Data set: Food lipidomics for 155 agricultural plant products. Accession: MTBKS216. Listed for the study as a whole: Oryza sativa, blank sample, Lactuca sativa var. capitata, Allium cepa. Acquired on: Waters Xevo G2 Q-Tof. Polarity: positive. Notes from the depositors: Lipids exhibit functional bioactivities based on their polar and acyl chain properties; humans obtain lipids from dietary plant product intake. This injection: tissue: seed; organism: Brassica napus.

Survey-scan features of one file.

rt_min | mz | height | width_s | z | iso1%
0.56 | 194.1141 | 3.7e2 | 4 | - | -
0.57 | 172.1535 | 5.5e2 | 2 | - | -
0.57 | 258.1193 | 3.9e2 | 3 | - | -
0.57 | 163.1323 | 3.3e2 | 4 | - | -
0.58 | 293.2103 | 6.0e2 | 2 | - | -
0.58 | 151.0982 | 5.2e2 | 3 | - | -
0.58 | 249.1995 | 1.2e3 | 1 | - | -
0.58 | 195.1214 | 6.7e2 | 2 | - | -
0.59 | 237.1814 | 5.6e2 | 2 | - | -
0.59 | 193.1403 | 4.6e2 | 4 | - | -
0.59 | 111.0900 | 4.3e2 | 6 | - | -
0.59 | 198.1585 | 3.5e2 | 3 | - | -
0.59 | 204.1356 | 3.5e2 | 2 | - | -
0.60 | 249.2067 | 9.1e2 | 3 | - | -
0.60 | 147.9807 | 8.2e2 | 2 | - | -
0.60 | 267.1441 | 5.6e2 | 2 | - | -
0.61 | 158.1539 | 4.9e2 | 2 | - | -
0.61 | 219.1763 | 3.5e2 | 3 | - | -
0.63 | 193.1444 | 4.4e2 | 3 | - | -
0.63 | 391.2925 | 5.4e2 | 2 | - | -
0.64 | 188.9632 | 9.8e2 | 2 | - | -
0.64 | 227.1978 | 3.5e2 | 6 | - | -
0.64 | 195.1249 | 4.4e2 | 4 | - | -
0.65 | 258.1130 | 4.6e2 | 1 | - | -
0.65 | 145.9916 | 4.2e2 | 5 | - | -
0.66 | 188.9543 | 1.7e3 | 5 | - | -
0.67 | 119.0857 | 8.0e2 | 10 | - | -
0.67 | 281.1454 | 5.0e2 | 4 | - | -
0.68 | 391.2965 | 7.4e2 | 3 | - | -
0.70 | 474.2682 | 1.0e3 | 6 | - | -
0.70 | 447.2639 | 3.4e2 | 3 | - | -
0.71 | 183.0655 | 3.6e2 | 4 | - | -
0.71 | 217.1637 | 4.0e2 | 5 | - | -
0.72 | 193.1414 | 4.8e2 | 4 | - | -
0.72 | 288.2882 | 3.8e2 | 5 | - | -
0.74 | 190.9581 | 1.6e3 | 12 | - | -
0.74 | 434.2428 | 4.5e2 | 7 | - | -
0.74 | 114.0896 | 3.7e2 | 3 | - | -
0.75 | 295.1163 | 5.3e2 | 4 | - | -
0.77 | 172.1675 | 6.5e2 | 6 | - | -
